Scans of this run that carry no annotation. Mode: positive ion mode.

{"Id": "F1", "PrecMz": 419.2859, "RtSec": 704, "msms": [[417.299, 100], [417.361, 53], [417.254, 48], [291.235, 38], [357.250, 38], [350.188, 37], [123.042, 36], [327.177, 34], [173.133, 33], [264.185, 32], [361.203, 32], [371.234, 32], [345.180, 32], [319.231, 31], [417.144, 31], [151.150, 30], [185.861, 30], [269.080, 30], [417.182, 30], [121.097, 29], [227.128, 29], [328.175, 29]]}

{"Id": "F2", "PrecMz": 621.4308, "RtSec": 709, "msms": [[619.390, 100], [216.922, 79], [226.954, 70], [123.041, 65], [483.287, 59], [618.443, 48], [619.469, 47], [339.167, 43], [618.940, 43], [619.896, 40], [376.290, 38], [497.472, 38], [510.575, 36], [618.398, 36], [223.090, 36], [349.288, 36], [329.245, 35], [407.135, 34], [484.178, 34], [178.091, 33], [301.204, 33], [515.491, 33]]}

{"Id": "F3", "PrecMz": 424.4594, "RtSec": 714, "msms": [[172.168, 100], [424.460, 76], [422.242, 61], [277.157, 52], [259.162, 46], [89.981, 43], [159.129, 43], [219.054, 43], [191.107, 40], [123.076, 39], [163.075, 39], [249.114, 39], [309.290, 39], [181.088, 39], [208.101, 39], [309.157, 39], [335.224, 39], [357.138, 39], [365.158, 39], [163.105, 38], [261.252, 38], [337.165, 38]]}

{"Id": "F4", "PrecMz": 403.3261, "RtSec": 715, "msms": [[269.134, 100], [175.075, 92], [335.205, 92], [347.145, 92], [255.124, 88], [358.276, 88], [165.094, 86], [149.133, 84], [379.407, 84], [124.043, 82], [225.071, 82], [401.172, 82], [301.125, 80], [387.212, 78], [401.301, 78], [123.045, 76], [181.048, 74], [293.129, 74], [249.184, 72], [339.104, 72], [112.121, 70], [313.204, 70]]}

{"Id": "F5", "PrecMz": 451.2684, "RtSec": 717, "msms": [[226.254, 100], [230.247, 62], [449.281, 53], [436.485, 46], [254.286, 32], [258.274, 22], [448.298, 22], [282.318, 21], [240.270, 18], [405.193, 17], [122.049, 17], [227.252, 17], [109.103, 16], [387.318, 16], [281.107, 16], [247.048, 16], [385.159, 16], [128.143, 15], [193.123, 15], [223.101, 15], [370.819, 15], [383.217, 15]]}

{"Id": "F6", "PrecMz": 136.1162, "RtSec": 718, "msms": [[121.091, 100], [120.083, 54], [122.085, 44], [123.087, 26], [106.066, 26], [121.073, 21], [122.041, 19], [120.151, 10], [104.039, 8], [121.124, 7]]}

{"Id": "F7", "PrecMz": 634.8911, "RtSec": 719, "msms": [[226.953, 100], [158.965, 20], [362.929, 9], [633.384, 8], [633.329, 7], [179.857, 7], [349.193, 7], [352.894, 6], [332.973, 6], [632.294, 6], [215.025, 5], [311.308, 5], [180.185, 5], [219.134, 5], [227.960, 4], [351.107, 4], [354.033, 4], [297.134, 4], [484.846, 4], [535.333, 4], [228.959, 4], [265.267, 4]]}

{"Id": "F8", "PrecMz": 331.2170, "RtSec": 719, "msms": [[191.069, 100], [292.173, 98], [149.133, 96], [329.188, 83], [151.074, 79], [236.889, 79], [153.856, 75], [121.968, 71], [240.266, 71], [273.176, 71], [328.387, 71], [162.126, 65], [271.121, 60], [173.052, 56], [162.989, 50], [275.117, 27], [269.145, 12]]}

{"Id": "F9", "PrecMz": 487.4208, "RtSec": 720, "msms": [[235.131, 100], [123.042, 97], [485.384, 80], [158.965, 78], [216.928, 78], [281.151, 74], [291.045, 71], [385.305, 68], [417.219, 63], [305.172, 62], [384.103, 62], [347.295, 59], [221.119, 55], [403.259, 55], [334.216, 54], [265.102, 53], [285.147, 53], [134.041, 51], [320.191, 51], [123.081, 50], [217.085, 50], [255.164, 50]]}

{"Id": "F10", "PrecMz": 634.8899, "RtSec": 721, "msms": [[226.953, 100], [362.923, 15], [311.298, 14], [158.961, 13], [294.944, 13], [227.953, 12], [609.289, 9], [237.119, 8], [419.292, 8], [135.008, 8], [209.111, 8], [525.458, 8], [189.087, 8], [195.100, 8], [348.114, 8], [254.007, 8], [598.913, 8], [293.106, 8], [133.114, 7], [447.724, 7], [153.057, 7], [577.416, 7]]}

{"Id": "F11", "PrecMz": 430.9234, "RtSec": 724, "msms": [[158.965, 100], [359.231, 41], [429.294, 39], [226.953, 36], [428.315, 33], [205.088, 27], [173.080, 27], [386.332, 26], [137.130, 25], [311.300, 24], [172.123, 23], [153.094, 23], [159.967, 23], [331.228, 23], [429.068, 23], [90.979, 22], [178.115, 22], [249.117, 22], [277.180, 22], [132.990, 22], [319.043, 22], [361.269, 21]]}

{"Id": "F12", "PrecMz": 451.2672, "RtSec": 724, "msms": [[226.250, 100], [230.254, 66], [254.283, 66], [449.301, 51], [449.265, 43], [240.272, 33], [436.482, 32], [448.289, 31], [359.282, 28], [346.281, 25], [289.132, 25], [449.214, 25], [217.020, 24], [263.144, 24], [139.149, 24], [158.973, 24], [103.955, 23], [392.175, 23], [431.239, 23], [279.208, 22], [297.208, 22], [237.139, 22]]}

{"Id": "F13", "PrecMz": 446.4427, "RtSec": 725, "msms": [[107.087, 100], [351.212, 93], [443.302, 92], [247.132, 73], [305.208, 73], [226.955, 71], [341.230, 71], [399.228, 70], [345.181, 69], [294.281, 66], [385.236, 66], [293.171, 64], [106.949, 62], [342.767, 62], [428.246, 62], [331.229, 60], [177.018, 59], [179.010, 59], [297.125, 59], [181.080, 58], [191.061, 58], [261.177, 58]]}

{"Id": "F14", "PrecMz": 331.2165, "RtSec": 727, "msms": [[195.102, 100], [196.107, 100], [188.107, 98], [309.047, 96], [275.148, 85], [125.059, 83], [103.013, 81], [273.151, 81], [192.072, 77], [204.136, 73], [329.182, 73], [105.066, 71], [233.122, 69], [276.152, 48], [97.068, 46], [221.078, 33], [135.819, 10]]}

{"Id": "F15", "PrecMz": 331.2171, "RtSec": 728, "msms": [[329.197, 100], [275.168, 49], [263.120, 44], [119.083, 43], [252.767, 43], [215.150, 40], [257.137, 40], [124.113, 38], [195.094, 36], [254.066, 36], [303.142, 33], [263.211, 31], [270.163, 31], [171.041, 27], [316.301, 26], [217.086, 23], [121.963, 11]]}

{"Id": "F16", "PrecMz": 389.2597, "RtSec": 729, "msms": [[331.146, 100], [178.984, 96], [387.157, 69], [166.087, 64], [184.887, 61], [288.191, 61], [289.131, 61], [294.162, 60], [255.095, 57], [331.178, 57], [253.109, 56], [193.042, 55], [195.063, 55], [105.070, 53], [123.047, 52], [275.126, 52], [362.772, 52], [387.286, 52], [205.070, 51], [233.150, 51], [387.236, 51], [111.099, 49]]}

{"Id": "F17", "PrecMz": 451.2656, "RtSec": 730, "msms": [[449.267, 100], [178.989, 70], [228.229, 70], [226.256, 62], [127.116, 47], [207.134, 47], [282.326, 46], [180.992, 45], [448.290, 45], [278.147, 41], [436.488, 41], [231.245, 40], [254.291, 39], [190.977, 36], [335.152, 36], [256.260, 35], [249.111, 35], [237.148, 33], [123.038, 32], [212.229, 32], [321.137, 32], [252.157, 31]]}

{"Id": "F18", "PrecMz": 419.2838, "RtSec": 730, "msms": [[417.291, 100], [417.246, 71], [357.225, 64], [273.185, 62], [417.324, 59], [327.188, 52], [371.233, 50], [251.122, 48], [331.129, 46], [146.985, 44], [259.957, 44], [359.185, 44], [378.222, 43], [182.191, 42], [343.221, 42], [373.318, 41], [265.185, 40], [163.110, 39], [329.201, 39], [350.181, 39], [323.291, 38], [111.043, 37]]}

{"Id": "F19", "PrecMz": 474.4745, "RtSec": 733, "msms": [[359.210, 100], [277.143, 86], [387.249, 81], [419.275, 79], [277.179, 72], [172.117, 71], [472.490, 69], [235.142, 61], [238.148, 55], [175.033, 54], [317.183, 54], [320.991, 54], [347.248, 54], [411.285, 54], [195.063, 53], [305.235, 53], [117.050, 51], [377.210, 51], [151.039, 49], [347.133, 49], [418.322, 49], [429.220, 49]]}

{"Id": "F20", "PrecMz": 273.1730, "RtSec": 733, "msms": [[216.182, 100], [147.091, 92], [127.111, 90], [99.071, 87], [133.107, 81], [84.917, 79], [238.151, 79], [154.110, 73], [137.137, 71], [162.057, 69], [198.128, 69], [107.085, 65], [230.184, 54], [201.145, 52], [204.177, 46]]}

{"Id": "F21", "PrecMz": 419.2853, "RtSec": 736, "msms": [[417.242, 100], [149.041, 63], [417.102, 55], [233.123, 52], [417.305, 52], [171.057, 50], [249.105, 49], [294.139, 48], [329.187, 47], [223.134, 46], [217.052, 45], [332.217, 45], [233.074, 44], [149.065, 43], [193.083, 43], [321.173, 43], [403.229, 43], [111.085, 42], [173.054, 42], [251.112, 42], [279.115, 42], [217.915, 41]]}

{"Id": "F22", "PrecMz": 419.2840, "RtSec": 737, "msms": [[419.279, 100], [359.246, 26], [417.250, 25], [356.290, 20], [373.304, 19], [417.228, 19], [207.133, 17], [329.202, 17], [359.214, 17], [216.915, 16], [346.234, 16], [225.077, 16], [345.187, 16], [357.298, 16], [417.297, 15], [90.977, 15], [351.173, 15], [361.241, 15], [137.063, 15], [183.066, 15], [193.079, 14], [263.158, 14]]}

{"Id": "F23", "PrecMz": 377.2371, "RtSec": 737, "msms": [[375.253, 100], [236.135, 36], [315.146, 35], [308.189, 35], [205.083, 34], [277.177, 34], [119.086, 32], [319.179, 32], [375.215, 32], [185.088, 32], [261.150, 32], [309.143, 32], [107.971, 31], [123.078, 31], [318.209, 31], [242.180, 30], [281.104, 30], [337.176, 29], [290.230, 28], [177.091, 27], [317.201, 26], [179.150, 26]]}

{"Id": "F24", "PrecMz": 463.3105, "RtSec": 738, "msms": [[460.358, 100], [120.985, 77], [461.266, 74], [309.164, 69], [461.335, 59], [193.082, 58], [319.321, 57], [461.302, 57], [251.122, 54], [403.245, 53], [332.195, 52], [259.092, 50], [253.110, 48], [191.151, 46], [329.242, 46], [164.083, 44], [337.103, 44], [460.321, 43], [389.265, 42], [291.149, 41], [343.185, 41], [393.216, 41]]}

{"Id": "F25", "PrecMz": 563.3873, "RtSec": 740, "msms": [[226.951, 100], [563.379, 63], [158.964, 50], [561.381, 33], [561.443, 22], [284.295, 20], [560.420, 17], [251.122, 12], [453.283, 10], [427.318, 10], [233.236, 9], [338.152, 9], [135.006, 9], [311.148, 9], [499.383, 9], [277.107, 9], [543.450, 9], [123.042, 9], [215.130, 9], [237.038, 9], [561.321, 9], [561.693, 9]]}

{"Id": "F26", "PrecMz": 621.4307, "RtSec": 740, "msms": [[226.951, 100], [520.581, 74], [619.399, 55], [216.930, 53], [619.486, 52], [158.964, 47], [619.882, 34], [317.173, 33], [507.452, 33], [352.192, 32], [464.899, 32], [399.262, 32], [461.220, 30], [564.381, 30], [353.025, 30], [375.333, 29], [242.285, 28], [468.769, 28], [349.225, 27], [585.390, 27], [279.129, 27], [393.236, 26]]}

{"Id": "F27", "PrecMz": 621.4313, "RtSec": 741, "msms": [[226.948, 100], [216.923, 67], [619.878, 59], [619.384, 58], [520.577, 58], [618.599, 53], [376.290, 52], [619.462, 51], [285.301, 48], [114.094, 47], [243.946, 47], [295.277, 47], [177.112, 45], [301.216, 44], [619.354, 44], [451.252, 43], [534.411, 43], [270.978, 42], [421.268, 42], [434.885, 42], [538.602, 42], [158.966, 42]]}

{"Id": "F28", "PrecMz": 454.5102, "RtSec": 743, "msms": [[452.260, 100], [452.485, 84], [226.247, 66], [255.125, 61], [141.095, 54], [389.170, 53], [319.222, 52], [116.080, 49], [223.099, 49], [241.276, 49], [263.163, 49], [452.309, 48], [227.253, 47], [393.793, 47], [229.841, 46], [286.307, 45], [297.185, 45], [387.209, 45], [230.247, 44], [293.131, 44], [342.216, 43], [367.173, 43]]}

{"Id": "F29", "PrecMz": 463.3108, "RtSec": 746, "msms": [[461.265, 100], [389.247, 63], [158.963, 59], [254.289, 56], [461.362, 55], [405.316, 53], [123.040, 52], [461.212, 47], [387.247, 43], [153.052, 42], [181.085, 41], [419.347, 41], [123.947, 40], [404.279, 40], [367.335, 39], [234.108, 37], [260.133, 37], [375.216, 37], [460.281, 37], [120.994, 36], [271.116, 36], [319.224, 36]]}

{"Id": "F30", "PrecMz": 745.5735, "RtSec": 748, "msms": [[522.601, 100], [226.952, 98], [743.632, 84], [336.927, 83], [257.078, 68], [633.425, 54], [742.496, 54], [152.988, 53], [431.013, 53], [221.041, 52], [301.172, 52], [235.106, 51], [467.281, 51], [551.337, 50], [743.689, 50], [408.949, 49], [339.051, 48], [417.250, 48], [361.199, 47], [385.203, 47], [431.418, 47], [436.871, 47]]}

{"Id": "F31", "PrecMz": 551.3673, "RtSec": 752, "msms": [[492.552, 100], [549.360, 76], [254.281, 70], [296.334, 64], [282.313, 63], [193.114, 47], [464.521, 44], [193.078, 41], [266.285, 41], [251.087, 41], [435.340, 39], [484.292, 39], [179.117, 37], [234.236, 37], [530.859, 37], [281.090, 36], [549.251, 36], [294.087, 35], [284.306, 33], [298.311, 33], [299.105, 33], [497.308, 33]]}

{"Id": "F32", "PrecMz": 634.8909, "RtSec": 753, "msms": [[226.951, 100], [158.964, 22], [293.129, 9], [632.420, 9], [362.927, 8], [522.577, 7], [66.947, 7], [132.877, 7], [123.078, 7], [502.277, 7], [438.810, 7], [226.890, 6], [242.930, 6], [333.265, 6], [176.141, 6], [237.110, 6], [160.969, 6], [343.070, 6], [565.429, 6], [219.035, 6], [309.279, 6], [382.324, 6]]}

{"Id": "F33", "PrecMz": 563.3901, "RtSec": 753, "msms": [[226.950, 100], [561.365, 25], [561.415, 24], [158.963, 23], [284.292, 17], [561.325, 15], [139.038, 10], [321.133, 10], [426.309, 10], [526.849, 10], [410.736, 10], [431.247, 10], [561.454, 10], [133.095, 9], [139.983, 9], [516.842, 9], [433.345, 9], [161.063, 9], [193.076, 9], [367.214, 9], [461.292, 9], [267.110, 9]]}

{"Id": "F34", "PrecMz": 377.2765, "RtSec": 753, "msms": [[375.239, 100], [319.193, 28], [375.179, 28], [237.117, 27], [249.123, 25], [361.182, 24], [158.966, 23], [153.079, 23], [209.077, 22], [299.191, 22], [251.128, 22], [194.081, 21], [137.055, 21], [247.160, 20], [281.193, 20], [299.150, 20], [309.125, 20], [135.114, 20], [243.939, 20], [211.102, 19], [235.132, 19], [263.127, 19]]}

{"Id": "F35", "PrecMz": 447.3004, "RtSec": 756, "msms": [[445.362, 100], [445.323, 87], [178.987, 73], [445.284, 68], [343.035, 58], [445.210, 55], [412.300, 53], [188.978, 52], [106.953, 51], [125.112, 48], [257.139, 48], [273.133, 48], [377.240, 48], [263.206, 47], [429.299, 47], [215.133, 46], [123.037, 44], [233.105, 44], [387.206, 44], [171.111, 43], [207.064, 43], [437.987, 43]]}

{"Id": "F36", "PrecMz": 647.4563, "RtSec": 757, "msms": [[226.951, 100], [645.546, 71], [243.943, 56], [644.458, 52], [615.467, 47], [612.423, 43], [510.161, 42], [389.238, 41], [645.435, 39], [514.278, 38], [311.936, 36], [351.191, 35], [459.262, 35], [473.437, 35], [294.936, 35], [353.060, 35], [125.134, 34], [259.933, 34], [515.173, 34], [633.646, 34], [644.545, 34], [223.126, 33]]}

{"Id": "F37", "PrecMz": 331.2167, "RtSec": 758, "msms": [[245.114, 100], [261.076, 100], [213.115, 89], [196.117, 86], [229.109, 86], [233.115, 86], [243.136, 86], [217.091, 80], [233.078, 77], [273.134, 75], [159.064, 73], [240.258, 73], [252.766, 73], [259.099, 73], [145.076, 70], [172.994, 70], [274.164, 64], [273.163, 55], [327.206, 32]]}

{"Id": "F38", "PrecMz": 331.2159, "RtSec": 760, "msms": [[273.167, 100], [91.053, 89], [147.104, 79], [285.147, 77], [195.095, 75], [262.081, 71], [266.156, 59], [274.148, 52], [302.168, 41], [240.302, 16], [318.878, 16]]}

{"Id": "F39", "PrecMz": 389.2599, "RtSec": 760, "msms": [[387.213, 100], [387.249, 76], [188.985, 70], [319.196, 67], [237.140, 60], [121.104, 56], [207.101, 56], [331.181, 56], [194.093, 55], [241.850, 54], [151.131, 52], [179.100, 51], [205.117, 51], [275.137, 51], [256.163, 50], [277.138, 50], [178.982, 48], [195.079, 48], [260.138, 48], [125.061, 46], [256.906, 45], [229.079, 44]]}

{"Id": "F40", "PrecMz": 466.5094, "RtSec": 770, "msms": [[242.251, 100], [464.311, 45], [193.082, 41], [463.298, 40], [123.083, 30], [323.300, 27], [345.210, 27], [263.054, 26], [221.038, 26], [380.193, 25], [464.405, 25], [147.043, 24], [450.264, 23], [113.095, 22], [259.147, 22], [268.300, 22], [277.144, 22], [261.131, 22], [355.221, 21], [456.132, 21], [286.981, 20], [359.190, 20]]}

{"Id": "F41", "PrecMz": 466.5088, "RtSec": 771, "msms": [[464.303, 100], [463.276, 89], [314.345, 73], [331.043, 58], [463.306, 56], [237.152, 55], [270.276, 54], [228.269, 53], [280.088, 52], [280.155, 52], [280.311, 52], [242.249, 51], [130.157, 50], [190.129, 49], [228.245, 48], [293.133, 47], [135.008, 45], [158.971, 45], [256.270, 45], [400.935, 45], [329.240, 44], [401.294, 44]]}

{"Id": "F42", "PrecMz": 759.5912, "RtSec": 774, "msms": [[226.954, 100], [313.195, 92], [756.682, 85], [522.574, 73], [362.928, 70], [251.156, 58], [756.433, 56], [404.978, 53], [552.265, 52], [320.005, 49], [757.711, 49], [418.959, 48], [235.135, 47], [279.159, 47], [409.195, 47], [452.264, 47], [555.415, 47], [181.088, 46], [335.159, 46], [363.947, 46], [363.275, 45], [231.186, 43]]}

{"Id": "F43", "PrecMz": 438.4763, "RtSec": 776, "msms": [[228.232, 100], [186.185, 95], [172.118, 84], [214.214, 83], [242.250, 74], [186.091, 50], [436.247, 49], [151.072, 48], [205.119, 48], [247.177, 48], [322.963, 46], [97.102, 45], [193.076, 45], [251.119, 45], [365.188, 45], [274.262, 44], [281.130, 43], [365.268, 43], [96.916, 42], [195.092, 40], [124.118, 39], [149.019, 39]]}

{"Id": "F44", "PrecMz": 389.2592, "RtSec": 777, "msms": [[387.285, 100], [387.235, 98], [265.186, 72], [274.111, 62], [221.269, 59], [313.210, 56], [139.039, 55], [223.085, 55], [303.232, 55], [346.279, 55], [190.975, 54], [307.160, 52], [177.095, 51], [218.186, 51], [243.142, 51], [123.074, 48], [207.109, 48], [346.201, 48], [375.234, 48], [191.110, 45], [247.109, 45], [251.079, 45]]}

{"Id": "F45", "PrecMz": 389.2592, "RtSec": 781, "msms": [[387.245, 100], [251.084, 52], [123.043, 49], [261.721, 47], [221.854, 44], [149.924, 43], [319.146, 43], [160.122, 41], [371.218, 41], [386.265, 41], [126.977, 40], [181.083, 40], [295.187, 39], [304.190, 39], [133.962, 37], [211.033, 37], [251.122, 37], [313.173, 37], [373.099, 37], [333.212, 36], [191.065, 35], [277.179, 35]]}

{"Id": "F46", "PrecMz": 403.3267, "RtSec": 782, "msms": [[316.191, 100], [203.104, 98], [132.987, 91], [261.181, 89], [316.128, 89], [207.065, 86], [182.099, 84], [277.151, 80], [331.206, 79], [176.078, 77], [133.031, 75], [205.082, 75], [347.148, 75], [387.259, 75], [301.205, 73], [303.142, 73], [332.223, 68], [345.237, 68], [401.286, 68], [275.168, 66], [288.144, 66], [388.243, 66]]}

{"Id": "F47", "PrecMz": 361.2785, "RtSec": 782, "msms": [[158.962, 100], [103.955, 66], [304.158, 43], [227.949, 39], [203.097, 37], [75.911, 35], [285.128, 35], [305.124, 34], [190.161, 33], [313.197, 32], [90.971, 32], [273.148, 32], [209.106, 31], [345.211, 31], [215.115, 30], [359.202, 29], [223.057, 28], [259.232, 28], [306.220, 28], [189.875, 27], [329.201, 26], [359.172, 26]]}

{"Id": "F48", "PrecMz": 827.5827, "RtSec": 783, "msms": [[759.576, 100], [226.952, 37], [760.586, 36], [420.889, 26], [362.924, 24], [355.064, 24], [430.917, 21], [321.241, 20], [825.573, 17], [140.082, 16], [761.576, 16], [825.688, 15], [366.166, 15], [711.414, 14], [147.101, 14], [285.001, 14], [763.470, 14], [491.330, 13], [420.921, 13], [320.214, 13], [422.870, 13], [177.096, 12]]}

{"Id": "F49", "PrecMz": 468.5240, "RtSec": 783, "msms": [[172.114, 100], [466.529, 63], [450.533, 52], [308.171, 51], [258.269, 44], [230.254, 42], [413.274, 42], [401.237, 39], [149.147, 38], [441.207, 38], [465.349, 38], [244.266, 37], [435.241, 36], [453.245, 36], [256.117, 36], [259.293, 36], [191.060, 35], [254.285, 35], [284.168, 35], [314.185, 35], [198.933, 34], [211.036, 34]]}

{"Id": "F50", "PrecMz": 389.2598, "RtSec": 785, "msms": [[387.240, 100], [387.212, 49], [287.145, 45], [184.893, 43], [332.192, 40], [221.127, 37], [131.962, 35], [213.839, 34], [235.106, 33], [245.067, 33], [223.090, 32], [293.147, 32], [132.101, 31], [283.150, 30], [329.192, 30], [372.355, 30], [219.844, 29], [321.128, 29], [313.195, 29], [335.152, 29], [380.771, 29], [123.039, 28]]}

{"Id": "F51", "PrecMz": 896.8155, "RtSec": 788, "msms": [[226.951, 100], [420.885, 80], [431.915, 53], [158.964, 52], [759.578, 52], [490.868, 47], [352.904, 44], [362.927, 43], [488.873, 41], [430.912, 38], [522.598, 38], [226.983, 37], [500.909, 36], [391.206, 35], [894.764, 31], [305.142, 29], [441.132, 28], [708.820, 28], [293.187, 27], [361.194, 27], [235.127, 27], [266.122, 27]]}

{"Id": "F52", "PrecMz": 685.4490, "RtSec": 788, "msms": [[226.953, 100], [218.914, 65], [683.609, 52], [203.117, 49], [388.435, 49], [465.211, 49], [352.893, 47], [617.484, 47], [682.562, 47], [165.083, 46], [423.102, 46], [117.098, 45], [235.138, 45], [644.742, 42], [667.473, 41], [386.202, 40], [551.264, 40], [573.465, 40], [287.108, 38], [546.271, 38], [299.039, 37], [305.141, 37]]}

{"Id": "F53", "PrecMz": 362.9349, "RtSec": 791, "msms": [[158.964, 100], [226.954, 69], [90.978, 55], [90.995, 34], [123.045, 34], [139.109, 29], [283.906, 28], [159.969, 27], [144.091, 26], [193.145, 26], [207.099, 24], [122.097, 24], [275.162, 24], [160.962, 23], [166.090, 21], [306.224, 21], [314.142, 21], [162.127, 21], [217.988, 20], [209.077, 19], [315.272, 19], [266.213, 18]]}

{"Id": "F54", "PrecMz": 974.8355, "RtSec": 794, "msms": [[430.915, 100], [226.953, 80], [498.888, 40], [566.888, 40], [499.881, 32], [324.865, 28], [552.823, 27], [288.929, 27], [468.521, 26], [702.859, 26], [442.852, 24], [672.833, 23], [459.209, 23], [563.251, 22], [701.480, 22], [282.196, 21], [770.835, 21], [158.961, 20], [634.865, 20], [458.983, 19], [554.865, 19], [792.716, 19]]}

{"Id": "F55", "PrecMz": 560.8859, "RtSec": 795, "msms": [[288.921, 100], [424.892, 38], [356.897, 29], [220.929, 27], [490.867, 27], [559.344, 22], [292.132, 22], [290.912, 21], [436.259, 21], [418.889, 19], [155.100, 18], [336.938, 17], [502.894, 17], [366.846, 17], [456.811, 17], [462.756, 17], [558.581, 17], [559.139, 17], [309.167, 16], [304.892, 16], [373.307, 16], [396.776, 15]]}

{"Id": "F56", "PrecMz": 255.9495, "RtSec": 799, "msms": [[158.928, 100], [140.916, 61], [141.924, 32], [165.898, 30], [142.950, 29], [184.923, 27], [138.966, 23], [180.038, 23], [109.061, 23], [124.933, 22], [139.888, 22], [141.995, 21], [142.021, 21], [200.934, 21], [117.070, 21], [121.101, 21], [176.938, 21], [168.882, 19], [130.935, 19], [220.925, 19], [250.949, 19], [176.906, 18]]}

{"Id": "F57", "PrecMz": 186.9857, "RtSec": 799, "msms": [[98.960, 100], [116.974, 96], [126.968, 60], [168.919, 53], [100.954, 52], [100.970, 50], [120.946, 50], [158.956, 50], [175.000, 48], [129.978, 47], [162.971, 47], [119.965, 46], [178.931, 42], [132.949, 41], [166.925, 40], [159.099, 38], [175.068, 37], [117.970, 36], [128.964, 36], [114.957, 35], [130.951, 35], [132.923, 35]]}

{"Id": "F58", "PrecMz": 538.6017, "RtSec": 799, "msms": [[368.967, 100], [398.435, 95], [395.477, 78], [344.872, 77], [483.802, 75], [190.936, 70], [484.459, 69], [339.985, 67], [444.361, 66], [466.059, 64], [225.137, 62], [394.872, 62], [410.052, 62], [451.493, 59], [458.029, 59], [358.854, 58], [282.317, 56], [404.837, 56], [520.579, 56], [251.104, 55], [287.301, 55], [386.857, 55]]}

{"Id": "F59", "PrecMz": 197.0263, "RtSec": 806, "msms": [[156.961, 100], [174.972, 52], [105.070, 51], [144.963, 51], [156.976, 42], [179.928, 40], [154.949, 37], [116.933, 36], [106.997, 34], [116.965, 34], [138.955, 33], [157.959, 32], [175.914, 27], [139.965, 27]]}

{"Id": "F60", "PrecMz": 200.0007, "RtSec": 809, "msms": [[158.972, 100], [156.971, 86], [113.966, 71], [106.992, 48], [154.036, 46], [170.953, 46], [160.965, 45], [116.936, 44], [117.931, 42], [121.950, 42], [137.963, 42], [117.871, 40], [122.952, 38], [110.959, 38], [115.957, 37], [176.980, 37], [138.955, 35], [184.896, 35], [128.952, 34], [133.969, 33], [140.959, 33], [170.927, 33]]}

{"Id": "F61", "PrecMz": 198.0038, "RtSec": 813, "msms": [[156.970, 100], [138.960, 92], [158.976, 50], [174.972, 45], [150.967, 39], [134.948, 38], [139.952, 31], [122.950, 30], [169.017, 30], [116.986, 29], [128.920, 28], [154.974, 28], [170.971, 28], [120.955, 27], [136.951, 26], [169.069, 24], [140.948, 23], [176.977, 22], [187.928, 22], [157.956, 19], [128.891, 17], [142.993, 14]]}

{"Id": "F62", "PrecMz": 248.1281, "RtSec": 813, "msms": [[135.051, 100], [211.867, 33], [88.994, 29], [197.043, 27], [137.072, 26], [218.977, 26], [236.953, 26], [104.954, 25], [144.939, 25], [161.913, 25], [184.985, 24], [114.020, 23], [132.910, 23], [210.947, 23], [138.085, 22], [127.049, 20], [201.945, 20], [202.871, 20], [203.944, 18], [225.047, 18], [190.931, 18], [226.965, 18]]}

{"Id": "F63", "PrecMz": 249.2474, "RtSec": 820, "msms": [[226.950, 100], [135.052, 73], [161.068, 68], [122.972, 60], [164.923, 53], [133.086, 52], [205.009, 51], [155.053, 49], [173.930, 47], [149.905, 46], [127.045, 45], [133.034, 45], [184.970, 44], [190.911, 44], [130.969, 43], [140.149, 43], [178.921, 43], [180.950, 41], [134.939, 38], [149.002, 34], [231.089, 34], [137.961, 33]]}

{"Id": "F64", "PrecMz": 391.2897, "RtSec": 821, "msms": [[149.025, 100], [261.124, 42], [135.047, 39], [279.086, 37], [329.881, 37], [175.031, 36], [280.904, 35], [231.131, 33], [312.016, 33], [221.935, 31], [361.270, 30], [192.874, 29], [314.859, 28], [233.975, 27], [258.993, 27], [311.176, 27], [164.915, 27], [186.991, 26], [389.280, 26], [246.855, 25], [241.908, 22], [286.920, 19]]}

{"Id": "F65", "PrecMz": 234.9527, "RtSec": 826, "msms": [[113.965, 100], [216.938, 89], [182.979, 47], [183.916, 47], [214.961, 41], [150.964, 40], [168.976, 40], [113.994, 39], [178.918, 39], [188.994, 39], [133.068, 37], [174.971, 36], [184.061, 36], [198.930, 35], [181.917, 34], [204.929, 34], [143.946, 33], [166.982, 33], [190.942, 33], [232.052, 32], [146.012, 32], [158.936, 32]]}

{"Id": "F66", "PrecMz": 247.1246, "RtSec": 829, "msms": [[135.051, 100], [236.953, 40], [143.040, 39], [193.799, 30], [230.943, 30], [185.928, 29], [134.946, 28], [168.926, 28], [192.877, 28], [177.900, 27], [195.910, 27], [191.938, 25], [198.967, 25], [136.046, 21], [160.899, 17], [231.231, 10], [216.976, 9], [203.933, 8], [205.168, 7], [123.012, 6], [182.893, 5]]}

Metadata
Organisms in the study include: Acropora, Porites
Mass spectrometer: maXis
Preparation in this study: Tissue discs extracted in 70% methanol/30% water; Bruker maXis qTOF, water-acetonitrile gradient with 0.1% formic acid, 0.5 ml/min, positive mode data-dependent MS/MS.
Setting: Flint island
Transect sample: B
Material: coral or algae tissue disc
Extract: 70% methanol
Method: maXis qTOF positive mode
Data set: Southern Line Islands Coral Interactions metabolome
